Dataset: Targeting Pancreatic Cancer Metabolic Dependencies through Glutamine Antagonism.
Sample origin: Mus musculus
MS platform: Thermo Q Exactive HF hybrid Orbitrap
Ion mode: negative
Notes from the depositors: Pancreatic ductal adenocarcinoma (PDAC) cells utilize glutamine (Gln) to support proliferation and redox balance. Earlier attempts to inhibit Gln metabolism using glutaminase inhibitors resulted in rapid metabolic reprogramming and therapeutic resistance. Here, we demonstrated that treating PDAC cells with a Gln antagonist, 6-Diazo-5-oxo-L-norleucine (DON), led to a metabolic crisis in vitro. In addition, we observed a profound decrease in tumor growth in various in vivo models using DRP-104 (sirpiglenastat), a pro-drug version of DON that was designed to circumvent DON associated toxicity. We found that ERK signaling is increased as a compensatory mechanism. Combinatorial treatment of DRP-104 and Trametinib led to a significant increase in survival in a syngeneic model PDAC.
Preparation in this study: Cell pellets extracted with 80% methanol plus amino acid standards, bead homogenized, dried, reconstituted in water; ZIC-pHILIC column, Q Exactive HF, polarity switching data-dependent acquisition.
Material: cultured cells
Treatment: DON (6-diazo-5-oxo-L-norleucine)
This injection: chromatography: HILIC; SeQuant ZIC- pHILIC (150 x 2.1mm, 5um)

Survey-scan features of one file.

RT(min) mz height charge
10.60 312.9080 1.6e6 -
10.60 258.9207 1.3e6 -
10.60 330.9184 9.6e5 1
10.60 78.9578 4.7e5 -
10.60 336.8977 4.1e5 1
10.60 191.0665 3.9e5 1
10.60 80.9156 2.8e5 -
10.60 257.9239 2.3e5 -
10.62 94.9239 1.8e6 -
10.62 314.9047 5.1e5 -
10.62 276.9310 3.9e5 -
10.62 96.9208 2.7e5 -
10.62 311.9113 2.5e5 -
10.62 78.9177 2.4e5 -
10.62 313.9075 2.3e5 -
10.67 198.9535 9.1e5 -
10.67 275.0535 9.0e5 -
10.67 233.9235 2.0e5 -
10.69 292.8904 1.9e5 -
10.72 246.0567 2.0e6 1
10.72 196.0640 7.1e5 1
10.72 288.9084 5.6e5 -
10.74 232.9241 2.2e6 -
10.74 286.9116 1.6e6 -
10.76 96.9685 4.3e6 1
10.76 172.9570 6.0e5 -
10.76 78.9578 5.6e5 -
10.76 134.8932 2.9e5 -
10.76 319.0056 2.3e5 1
10.78 277.0502 2.1e5 1
10.82 242.0793 1.0e7 1
10.82 292.0718 7.0e6 1
10.82 89.0232 8.7e5 -
10.82 347.0739 5.7e5 1
10.84 215.0321 2.7e7 1
10.84 195.0502 2.1e7 1
10.84 128.0340 8.2e5 1
10.87 80.9639 2.8e5 -
10.87 195.1009 2.0e5 -
10.90 171.0053 9.5e6 1
10.90 132.8666 2.7e6 -
10.90 256.0950 2.0e6 1
10.90 197.0212 1.6e6 1
10.90 78.9578 6.1e5 -
10.90 367.1039 1.9e5 -
10.93 318.0953 2.5e6 1
10.93 171.0452 2.0e5 -
10.93 226.0476 1.9e5 -
10.96 163.0724 1.0e7 -
10.96 154.0611 6.8e6 1
10.98 118.0497 7.0e6 1
10.98 74.0235 5.9e5 -
10.98 162.0692 2.3e5 -
10.98 163.0343 1.9e5 -
11.01 123.0601 8.3e5 -
11.01 130.0609 5.9e5 -
11.03 231.0978 6.1e5 1
11.08 346.0554 9.6e6 1
11.14 88.0392 4.3e6 1
11.14 123.9008 1.5e6 -
11.16 92.0463 5.3e5 -
11.16 170.9959 3.3e5 -
11.18 208.9338 5.6e5 -
11.24 139.9833 1.4e6 -
11.26 125.8985 9.1e5 -
11.28 172.9570 6.8e5 -
11.31 71.0126 2.1e5 -
11.31 131.0448 2.0e5 -
11.33 128.0089 2.0e6 1
11.33 271.0362 2.4e5 1
11.35 249.0546 5.3e6 1
11.35 128.0340 1.7e6 1
11.35 171.0765 5.9e5 1
11.35 113.0231 2.3e5 -
11.35 154.9462 1.9e5 -
11.37 218.0662 5.9e5 1
11.37 108.0111 3.2e5 -
11.37 165.0564 2.2e5 -
11.40 135.9697 2.2e5 -
11.42 257.0770 2.5e5 1
11.44 328.0576 7.1e5 1
11.44 164.9804 2.6e5 1
11.46 165.0182 1.4e7 1
11.46 121.0282 5.9e6 1
11.49 145.0606 4.1e6 1
11.51 272.0882 8.8e5 1
11.51 127.0499 2.5e5 -
11.53 306.0761 4.2e7 1
11.53 288.0649 2.3e5 1
11.55 305.9772 6.0e5 1
11.55 306.1708 5.4e5 1
11.57 431.0905 4.5e6 1
11.60 124.0315 3.3e5 1
11.62 231.0616 2.0e6 1
11.62 79.9561 3.1e5 -
11.64 124.0061 1.6e7 1
11.64 188.0555 6.0e5 1
11.66 132.8665 1.8e6 -
11.66 134.8640 1.8e6 -
11.66 172.9569 5.3e5 -
11.66 232.9236 3.2e5 -
11.66 136.8614 3.2e5 -
11.68 161.0445 3.6e5 1
11.70 123.9809 3.5e5 -
11.70 271.0032 3.4e5 -
11.73 261.0722 1.1e6 1
11.73 243.0615 6.1e5 1
11.73 131.0449 2.8e5 -
11.75 293.0415 3.3e5 1
11.82 102.0359 1.9e5 -
11.84 146.0126 1.9e6 1
11.84 107.0651 3.5e5 -
11.84 128.0077 2.7e5 -
11.84 102.0363 2.0e5 -
11.86 146.0447 8.0e7 1
11.86 128.0340 1.2e7 1
11.86 102.0548 7.5e6 1
11.86 152.0585 7.2e6 -
11.86 315.0802 1.1e6 1
11.86 134.0478 5.6e5 -
11.86 168.0268 4.3e5 1
11.88 337.0764 3.9e5 1
11.88 110.9839 3.4e5 -
11.91 128.0596 2.1e5 -
11.98 343.0906 2.1e6 1
12.00 78.9578 1.5e6 -
12.03 132.0016 6.7e5 -
12.05 182.0578 1.5e6 1
12.05 244.0584 5.0e5 1
12.07 96.9684 2.5e6 -
12.07 74.0235 2.4e6 1
12.07 132.0566 6.9e5 1
12.10 174.0398 5.2e6 1
12.10 92.0462 1.4e6 -
12.10 115.0023 7.2e5 1
12.12 132.0290 3.4e7 1
12.12 137.0394 1.4e7 -
12.12 214.0478 4.1e6 1
12.12 88.0392 3.7e6 1
12.12 114.0183 2.8e5 1
12.12 136.0361 2.2e5 -
12.19 558.0634 2.5e6 1
12.19 132.0563 7.5e5 1
12.23 307.1138 5.5e5 1
12.23 132.0568 4.6e5 -
12.23 132.0024 2.9e5 -
12.23 231.0612 1.9e5 -
12.26 104.0341 1.7e6 1
12.26 108.0411 5.6e5 -
12.30 171.0054 1.9e6 1
12.35 229.0113 3.3e6 1
12.35 128.0089 8.5e5 -
12.35 211.0005 3.1e5 1
12.35 135.9698 2.2e5 -
12.35 217.0821 2.1e5 1
12.37 273.0378 8.9e5 1
12.37 125.8986 4.0e5 -
12.41 170.9961 3.3e5 -
12.41 139.0058 2.3e5 -
12.41 291.0827 2.3e5 1
12.43 401.0048 4.1e5 1
12.46 323.0282 7.8e6 1
12.46 391.0212 1.6e6 1
12.48 637.0785 6.8e5 1
12.50 313.0440 1.6e7 1
12.50 627.0937 5.6e5 1
12.50 606.0726 3.0e5 1
12.50 210.0278 2.4e5 -
12.55 258.0380 1.5e6 1
12.57 426.0217 1.5e6 -
12.57 483.0415 1.2e6 1
12.57 493.0257 7.4e5 1
12.59 112.0391 1.5e6 1
12.59 115.0429 9.5e5 -
12.59 190.0171 3.0e5 -
12.66 360.0153 5.1e5 1
12.66 364.0222 3.1e5 1
12.66 96.9510 2.3e5 -
12.68 117.0181 1.1e6 1
12.70 96.9684 8.6e6 -
12.70 338.9884 7.1e6 1
12.70 168.9898 5.7e6 1
12.70 78.9579 3.1e6 -
12.70 398.9548 1.1e6 1
12.70 380.9441 6.1e5 1
12.73 246.9676 1.8e6 1
12.73 228.9570 1.2e6 1
12.73 147.0288 1.1e6 1
12.75 174.9460 1.1e6 -
12.77 324.9449 8.7e5 -
12.88 203.0666 7.0e5 1
12.88 229.0822 4.4e5 1
12.88 280.1030 2.1e5 1
12.90 270.9677 4.2e5 -
12.90 306.9885 2.4e5 -
12.97 229.0113 2.5e6 1
12.97 233.0773 5.0e5 -
12.97 260.0882 3.0e5 -
12.99 128.0089 1.8e6 -
12.99 172.9570 1.7e6 -
12.99 76.9688 1.0e6 -
12.99 154.9463 7.4e5 -
13.01 107.9328 2.2e5 -
13.01 95.9788 1.9e5 -
13.08 165.0183 2.3e5 -
13.10 145.0130 1.4e6 1
13.10 101.0231 7.6e5 1
13.10 333.1707 4.3e5 1
13.10 332.9510 3.7e5 -
13.19 355.0402 4.7e5 1
13.21 333.0589 5.1e7 1
13.26 667.1232 4.2e5 1
13.28 593.0870 3.8e5 1
13.30 332.9515 3.7e5 -
13.30 234.9129 2.9e5 -
13.32 259.0220 4.0e6 1
13.35 96.9855 3.6e5 -
13.35 78.9704 2.1e5 -
13.37 254.9128 2.0e6 -
13.37 236.9021 1.7e6 -
13.37 356.9983 5.1e5 1
13.37 78.9452 2.6e5 -
13.42 334.8790 1.9e6 -
13.44 292.9227 6.5e5 -
13.44 414.8446 5.6e5 1
13.44 133.0400 3.5e5 -
13.44 314.9043 3.2e5 -
13.44 512.8205 2.5e5 1
13.46 96.9683 2.0e7 1
13.46 78.9578 1.0e7 -
13.46 71.0126 3.3e5 -
13.46 158.9242 2.3e5 -
13.46 194.9946 1.9e5 -
13.48 176.9349 9.6e6 -
13.48 132.9850 6.6e5 -
13.50 194.9456 7.6e6 1
13.50 78.9452 3.2e5 -
13.52 133.0130 3.1e7 1
13.52 179.0551 5.1e6 1
13.52 115.0024 3.1e6 1
13.52 78.9708 2.9e5 -
13.52 266.9665 2.3e5 -
13.52 176.9783 2.0e5 -
13.54 71.0126 3.5e5 -
13.56 216.9276 2.8e5 -
13.58 168.9897 3.7e6 1
13.58 289.0323 8.7e5 1
13.61 96.9593 7.1e5 -
13.63 133.0407 6.0e5 -
13.63 182.9959 2.4e5 -
13.65 78.9703 2.4e5 -
13.70 535.0360 1.5e6 1
13.72 564.8012 2.4e5 1
13.72 565.2851 2.3e5 1
13.72 125.8987 2.0e5 -
13.74 78.9450 2.1e5 -
13.76 565.0470 2.4e7 1
13.78 282.0195 5.0e5 1
13.86 96.9591 5.2e5 -
13.88 564.8099 2.1e5 -
13.97 96.9514 2.0e5 -
14.01 402.9944 5.2e6 1
14.01 362.0503 1.8e6 1
14.01 152.9851 3.1e5 -
14.03 96.9511 2.1e5 -
14.10 393.0103 1.5e7 1
14.10 271.9993 4.3e5 1
14.10 470.9861 2.3e5 1
14.10 125.8986 2.1e5 -
14.10 135.9698 1.9e5 -
14.12 276.0063 2.4e5 -
14.19 259.0221 5.8e6 1
14.21 356.9986 8.7e5 1
14.21 241.0111 2.8e5 1
14.21 416.9645 2.1e5 -
14.27 425.0799 6.9e5 1
14.27 429.0864 2.8e5 1
14.27 275.0878 2.3e5 1
14.32 199.9685 3.5e5 -
14.36 262.9623 2.2e5 -
14.38 296.8686 2.1e5 -
14.43 139.0058 4.7e5 -
14.47 314.8796 6.7e5 -
14.49 261.0721 2.2e5 1
14.54 174.9460 2.2e6 -
14.54 234.9132 1.1e6 -
14.54 252.9237 4.1e5 -
14.54 312.8903 2.9e5 -
14.60 184.9848 2.7e6 1
14.63 226.9412 4.5e5 1
14.65 128.0089 4.2e5 1
14.74 271.0570 1.4e6 1
14.74 289.0675 1.3e6 1
14.78 236.0228 2.7e5 1
14.82 306.0762 9.0e5 1
14.84 611.1441 3.5e6 1
14.84 305.0684 1.1e6 -
14.89 125.8986 2.9e5 -
14.89 114.9350 2.1e5 -
14.93 275.0882 6.2e5 1
14.98 554.1222 6.2e5 1
15.07 261.0725 1.6e6 1
15.09 247.0568 1.5e6 1
15.09 229.0461 1.4e6 1
15.13 78.9579 3.4e6 -
15.13 166.9741 2.0e6 1
15.15 88.9869 1.7e6 1
15.15 226.9412 4.8e5 1
15.15 244.9519 4.6e5 -
15.15 288.9490 2.7e5 -
15.21 96.9762 2.7e5 -
15.24 264.9420 7.2e5 1
15.24 176.9255 3.2e5 -
15.26 252.9138 2.4e5 -
15.28 370.9676 2.1e5 1
15.30 96.9758 1.2e6 -
15.35 96.9420 1.7e6 -
15.35 194.8784 3.9e5 -
15.39 194.8772 5.2e5 -
15.39 79.9561 2.1e5 -
15.39 195.9258 2.0e5 -
15.41 96.9589 7.9e7 1
15.41 97.9579 4.5e5 -
15.43 194.9266 2.7e7 1
15.43 216.9086 2.5e6 -
15.43 336.8577 4.2e5 -
15.43 176.9158 2.3e5 -
15.43 236.8826 1.9e5 -
15.48 96.9762 1.9e6 -
15.48 194.9750 4.4e5 -
15.54 118.9407 3.2e5 -
15.56 174.9364 3.3e6 -
15.56 129.0180 4.8e5 1
15.58 173.0082 7.8e5 -
15.58 85.0283 2.2e5 -
15.58 194.9354 2.0e5 -
15.63 96.9764 5.1e5 -
15.63 252.9141 4.0e5 -
15.69 96.9417 2.9e5 -
15.71 88.9868 3.7e5 -
15.78 139.0059 3.7e5 -
15.78 184.9848 2.1e5 -
15.83 252.9236 2.9e5 -
15.83 170.9960 2.8e5 -
15.83 125.8986 2.2e5 -
15.85 96.9682 2.0e6 -
15.85 174.9460 1.4e6 -
15.85 234.9132 8.1e5 -
15.85 312.8902 2.0e5 -
16.05 191.0189 1.2e7 1
16.07 111.0075 1.6e6 1
16.09 191.0676 2.2e5 1
16.29 173.0083 2.3e5 1
16.29 191.0670 1.9e5 1
16.49 114.9350 2.1e5 -
16.51 306.0762 6.9e5 -
16.55 154.9463 4.2e5 -
16.69 404.0937 2.3e5 -
16.71 386.0331 2.6e6 1
16.82 579.0266 3.4e6 1
16.82 338.9879 3.1e5 -
16.95 362.0833 2.2e5 1
17.20 328.0455 2.4e5 1
17.33 114.9350 1.9e5 -
17.75 114.9350 2.0e5 -
18.19 114.9350 1.9e5 -
18.37 116.9273 1.5e6 -
18.40 194.9051 1.3e6 -
18.60 114.9350 2.1e5 -
18.89 128.0090 2.1e6 1
19.27 145.0971 1.2e6 1
19.34 153.1114 8.3e5 -
19.60 112.9360 8.2e5 -
19.60 114.9350 2.0e5 -
19.81 114.9350 2.0e5 -
20.25 173.1034 1.2e6 1
20.27 131.0814 2.3e5 1
20.36 183.1118 1.7e6 -
20.36 138.0923 3.0e5 -
21.02 114.9350 1.9e5 -
21.59 172.9570 3.2e6 -
22.45 173.9566 2.8e5 -
22.83 154.9463 1.4e6 -
22.83 232.9241 4.0e5 -
22.86 95.9789 2.3e5 -
24.10 166.0534 1.5e6 -
24.45 94.9915 3.0e5 -
24.45 74.9896 2.6e5 -
24.47 107.9329 3.5e5 -
24.52 105.9347 8.4e5 -
24.60 121.8671 2.0e5 -
24.66 188.9864 4.8e5 -
24.66 78.0204 2.2e5 -
24.66 77.9979 1.9e5 -
24.69 121.8901 4.7e5 -
24.69 121.9126 3.1e5 -
24.69 78.0096 2.6e5 -
24.69 487.5537 2.1e5 -
24.72 162.9210 2.6e6 -
24.72 228.8679 1.8e6 -
